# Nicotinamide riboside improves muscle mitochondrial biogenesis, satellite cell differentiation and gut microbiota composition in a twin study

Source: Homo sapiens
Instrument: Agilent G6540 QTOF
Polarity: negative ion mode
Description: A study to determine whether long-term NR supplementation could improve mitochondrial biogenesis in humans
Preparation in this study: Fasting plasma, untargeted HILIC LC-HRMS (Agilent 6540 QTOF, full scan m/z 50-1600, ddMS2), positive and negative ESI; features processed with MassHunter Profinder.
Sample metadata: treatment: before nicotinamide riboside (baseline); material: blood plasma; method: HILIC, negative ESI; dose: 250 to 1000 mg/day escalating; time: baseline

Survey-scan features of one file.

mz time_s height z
777.003 247 1.0e3 -
492.997 247 9.9e2 -
507.002 247 9.9e2 -
767.009 247 8.8e2 -
616.998 248 1.2e3 -
446.992 248 1.2e3 -
657.000 248 1.1e3 -
262.994 248 1.1e3 -
332.998 248 1.0e3 -
793.006 248 1.0e3 -
691.000 248 9.8e2 -
520.998 248 9.7e2 -
779.011 248 9.6e2 -
630.996 248 9.5e2 -
801.012 248 8.9e2 -
760.997 248 8.6e2 -
795.002 248 8.5e2 -
322.998 248 8.4e2 -
755.001 248 8.4e2 -
1009.013 248 8.2e2 -
746.999 249 1.2e3 -
548.999 249 1.1e3 -
434.996 249 1.1e3 -
627.002 249 1.1e3 -
392.993 249 1.1e3 -
542.996 249 1.1e3 -
546.997 249 1.0e3 -
693.004 249 1.0e3 -
553.004 249 9.7e2 -
734.999 249 9.6e2 -
421.001 249 9.6e2 -
679.004 249 9.4e2 -
663.012 249 9.0e2 -
751.006 249 8.8e2 -
877.011 249 8.8e2 -
809.012 249 8.5e2 -
929.016 249 8.3e2 -
743.007 249 8.3e2 -
352.992 249 1.3e3 -
559.006 249 1.1e3 -
655.003 249 1.1e3 -
444.986 249 1.1e3 -
647.002 249 1.1e3 -
424.992 249 1.0e3 -
653.000 249 1.0e3 -
725.005 249 1.0e3 -
274.993 249 1.0e3 -
695.001 249 9.5e2 -
649.006 249 9.5e2 -
130.087 249 9.3e2 -
687.008 249 9.2e2 -
240.992 249 8.9e2 -
609.003 249 8.7e2 -
476.996 249 8.6e2 -
474.992 249 8.3e2 -
454.999 250 1.3e3 -
466.997 250 1.2e3 -
508.997 250 1.1e3 -
420.996 250 1.1e3 -
481.000 250 1.1e3 -
479.001 250 1.0e3 -
412.997 250 9.8e2 -
324.990 250 9.3e2 -
526.999 250 9.2e2 -
821.006 250 8.9e2 -
398.998 250 8.5e2 -
1025.008 250 8.4e2 -
587.002 250 1.2e3 -
528.999 250 1.2e3 -
430.996 250 1.1e3 -
410.994 250 1.1e3 -
442.994 250 1.0e3 -
230.991 250 9.9e2 -
723.000 250 9.8e2 -
494.996 250 9.6e2 -
402.998 250 9.5e2 -
414.999 250 9.1e2 -
769.006 250 9.0e2 -
619.009 250 8.9e2 -
575.003 250 8.4e2 -
799.005 250 8.4e2 -
744.994 250 8.3e2 -
911.011 250 8.2e2 -
606.997 251 1.0e3 -
423.000 251 1.0e3 -
669.001 251 1.0e3 -
274.003 251 9.4e2 -
622.997 251 9.3e2 -
779.003 251 9.1e2 -
791.005 251 8.4e2 -
502.997 252 1.3e3 -
426.992 252 1.1e3 -
598.998 252 1.1e3 -
464.999 252 1.1e3 -
640.998 252 1.1e3 -
629.003 252 1.1e3 -
373.002 252 1.0e3 -
517.002 252 1.0e3 -
404.997 252 9.3e2 -
707.000 252 8.9e2 -
633.000 252 8.8e2 -
661.002 252 8.6e2 -
354.995 252 8.4e2 -
512.999 252 1.2e3 -
645.001 252 1.1e3 -
380.997 252 1.0e3 -
643.002 252 1.0e3 -
488.997 252 9.9e2 -
683.000 252 9.0e2 -
703.002 252 8.7e2 -
588.989 252 8.6e2 -
837.009 252 8.1e2 -
302.992 253 1.1e3 -
346.998 253 1.1e3 -
667.003 253 9.3e2 -
256.988 253 8.3e2 -
314.989 254 1.2e3 -
458.998 254 1.1e3 -
332.998 254 1.0e3 -
584.999 254 1.0e3 -
621.001 254 9.1e2 -
775.006 254 9.0e2 -
611.000 254 8.9e2 -
558.999 254 8.8e2 -
390.997 254 1.2e3 -
511.002 254 1.1e3 -
448.991 254 1.0e3 -
534.999 254 1.0e3 -
694.993 254 9.5e2 -
474.996 254 9.3e2 -
817.004 254 8.6e2 -
290.993 254 8.4e2 -
486.993 254 8.3e2 -
597.000 255 1.1e3 -
336.992 255 1.1e3 -
366.991 255 9.1e2 -
789.005 255 8.2e2 -
536.998 256 1.0e3 -
192.991 256 8.7e2 -
386.990 257 1.1e3 -
744.998 257 9.8e2 -
875.004 257 9.4e2 -
686.998 257 9.3e2 -
592.995 257 8.8e2 -
721.000 257 8.7e2 -
380.997 257 9.0e2 -
748.995 257 8.3e2 -
498.997 258 9.9e2 -
494.998 258 9.5e2 -
481.001 258 9.4e2 -
446.996 258 9.4e2 -
274.993 258 9.0e2 -
609.001 258 8.8e2 -
348.992 258 8.4e2 -
486.995 258 8.4e2 -
588.991 258 1.2e3 -
396.995 258 1.1e3 -
656.999 258 9.2e2 -
600.997 258 8.7e2 -
388.994 259 1.1e3 -
552.996 259 1.1e3 -
458.992 259 1.0e3 -
180.990 259 9.3e2 -
576.994 259 9.1e2 -
354.994 259 8.9e2 -
366.995 259 8.4e2 -
794.992 260 1.1e3 -
400.994 260 9.0e2 -
465.002 260 9.0e2 -
516.995 260 1.0e3 -
587.007 260 9.3e2 -
570.997 260 9.1e2 -
813.004 260 8.7e2 -
667.006 260 8.3e2 -
648.998 261 9.7e2 -
360.994 261 9.5e2 -
747.000 261 8.8e2 -
807.006 261 8.4e2 -
540.989 261 8.2e2 -
502.992 261 9.3e2 -
352.989 262 1.1e3 -
118.992 262 9.6e2 -
851.007 262 8.7e2 -
344.985 263 1.2e3 -
554.998 263 1.1e3 -
284.997 263 1.1e3 -
368.994 263 1.0e3 -
494.989 263 9.9e2 -
550.994 263 8.8e2 -
513.001 263 1.1e3 -
500.999 263 1.1e3 -
314.995 263 1.1e3 -
423.001 263 1.1e3 -
523.000 263 9.6e2 -
455.001 263 9.4e2 -
312.994 263 9.2e2 -
687.007 263 8.5e2 -
382.997 263 8.4e2 -
226.995 264 1.2e3 -
318.993 264 1.1e3 -
701.000 264 9.3e2 -
322.994 264 9.2e2 -
638.999 264 8.6e2 -
765.005 264 8.3e2 -
320.993 264 8.2e2 -
572.993 264 8.1e2 -
562.998 265 1.1e3 -
689.000 265 1.0e3 -
566.995 265 1.0e3 -
519.000 265 9.8e2 -
426.988 265 9.6e2 -
577.000 265 9.5e2 -
482.995 265 9.5e2 -
528.999 265 9.4e2 -
499.004 265 9.2e2 -
618.999 265 8.7e2 -
793.000 265 8.3e2 -
304.997 265 8.3e2 -
404.998 265 1.2e3 -
456.996 265 1.1e3 -
444.994 265 1.1e3 -
510.995 265 1.1e3 -
406.997 265 1.1e3 -
416.995 265 1.1e3 -
514.997 265 1.1e3 -
306.996 265 1.0e3 -
693.004 265 1.0e3 -
653.004 265 9.4e2 -
655.002 265 9.3e2 -
590.996 265 9.3e2 -
767.008 265 9.0e2 -
650.997 265 8.8e2 -
739.000 265 8.6e2 -
534.999 265 8.5e2 -
641.000 265 8.3e2 -
551.000 265 8.3e2 -
522.993 265 8.1e2 -
372.993 266 1.2e3 -
394.985 266 1.2e3 -
715.000 266 1.1e3 -
424.992 266 1.0e3 -
452.991 266 8.7e2 -
186.103 266 8.4e2 -
544.998 266 8.2e2 -
238.978 266 1.1e3 -
573.000 266 1.1e3 -
602.997 266 9.5e2 -
212.997 266 9.3e2 -
823.007 266 8.6e2 -
296.994 266 8.6e2 -
316.991 267 1.3e3 -
470.994 267 1.2e3 -
500.994 267 1.1e3 -
520.998 267 1.1e3 -
763.004 267 9.0e2 -
775.009 267 9.0e2 -
699.000 267 8.3e2 -
461.000 267 8.1e2 -
537.000 268 1.2e3 -
338.997 268 1.2e3 -
462.998 268 1.0e3 -
418.993 268 1.0e3 -
637.002 268 1.0e3 -
496.991 268 9.9e2 -
540.998 268 9.6e2 -
436.998 268 9.4e2 -
633.000 268 9.1e2 -
678.998 268 1.1e3 -
394.993 268 1.1e3 -
484.999 268 1.1e3 -
252.992 268 9.9e2 -
568.996 268 9.5e2 -
605.003 268 9.4e2 -
492.998 268 9.4e2 -
628.997 268 9.1e2 -
475.000 268 9.0e2 -
392.990 268 8.1e2 -
268.986 269 1.0e3 -
465.002 269 9.9e2 -
563.005 269 9.6e2 -
533.002 269 9.0e2 -
370.994 269 8.8e2 -
725.007 269 8.7e2 -
372.999 269 8.7e2 -
460.993 269 8.3e2 -
356.991 269 1.1e3 -
342.989 269 9.6e2 -
478.995 269 9.3e2 -
426.992 269 8.9e2 -
476.993 269 8.5e2 -
318.986 270 1.2e3 -
621.004 270 1.0e3 -
483.002 270 1.0e3 -
316.998 270 1.0e3 -
651.004 270 9.8e2 -
372.991 270 9.7e2 -
432.999 270 9.7e2 -
314.989 270 9.3e2 -
629.012 270 9.0e2 -
486.998 271 9.6e2 -
681.002 271 8.9e2 -
480.997 271 8.8e2 -
292.987 271 8.5e2 -
494.987 271 8.2e2 -
496.997 271 9.5e2 -
547.002 271 9.5e2 -
506.997 271 9.1e2 -
580.999 271 9.1e2 -
348.996 271 8.7e2 -
769.001 271 8.3e2 -
230.987 272 1.1e3 -
522.998 272 1.0e3 -
508.994 272 1.0e3 -
609.006 272 9.2e2 -
467.000 272 8.7e2 -
1404.746 277 9.3e2 -
1540.723 279 1.1e3 -
298.992 279 8.5e2 -
1268.773 280 1.3e3 1
1336.757 280 1.1e3 -
1472.737 280 8.7e2 -
458.989 280 1.0e3 -
758.865 280 9.9e2 -
1234.779 281 9.9e2 -
894.840 281 9.3e2 2
408.992 282 1.0e3 -
1098.800 282 1.0e3 1
962.828 282 1.1e3 -
194.988 282 1.0e3 -
1030.816 282 9.6e2 -
826.852 283 1.0e3 -
432.993 283 8.3e2 -
296.997 283 8.2e2 -
264.994 284 1.1e3 -
456.993 284 8.6e2 -
452.994 285 1.0e3 -
408.995 286 1.1e3 -
418.993 286 8.5e2 -
374.990 287 1.0e3 -
524.995 287 8.7e2 -
416.998 287 8.4e2 -
406.995 287 8.2e2 -
604.996 287 8.2e2 -
468.990 287 1.0e3 -
388.998 287 9.6e2 -
362.989 287 9.1e2 -
440.994 288 1.1e3 -
390.996 288 9.9e2 -
420.992 288 8.7e2 -
382.996 289 1.1e3 -
487.002 289 8.5e2 -
186.103 290 8.6e2 -
423.002 290 8.3e2 -
428.993 290 8.2e2 -
338.991 291 8.2e2 -
236.979 291 8.2e2 -
610.992 291 8.2e2 -
368.991 291 8.2e2 -
564.998 292 1.1e3 -
370.996 292 9.1e2 -
242.988 292 8.6e2 -
470.995 292 8.2e2 -
134.865 292 8.1e2 -
371.001 293 8.3e2 -
336.992 293 1.0e3 -
468.996 293 8.6e2 -
388.993 293 8.6e2 -
318.983 294 1.3e3 -
450.992 294 1.0e3 -
587.003 294 8.4e2 -
552.999 294 9.0e2 -
180.987 294 8.8e2 -
462.997 295 9.9e2 -
324.987 295 9.5e2 -
633.005 295 8.2e2 -
604.997 296 1.0e3 -
432.998 296 8.7e2 -
455.001 296 8.4e2 -
704.999 296 9.6e2 -
637.004 296 8.2e2 -
314.990 297 1.3e3 -
235.007 297 1.1e3 -
307.000 297 9.0e2 -
682.999 297 8.1e2 -
226.995 298 9.5e2 -
486.997 298 8.6e2 -
408.990 299 1.0e3 -
300.992 299 9.7e2 -
396.997 299 9.1e2 -
426.989 299 1.0e3 -
378.991 299 9.3e2 -
546.999 299 8.9e2 -
262.994 299 8.7e2 -
354.993 299 8.5e2 -
494.983 299 8.5e2 -
206.104 300 1.2e3 -
373.002 300 1.1e3 -
512.999 300 9.9e2 -
482.999 300 9.5e2 -
582.998 300 9.3e2 -
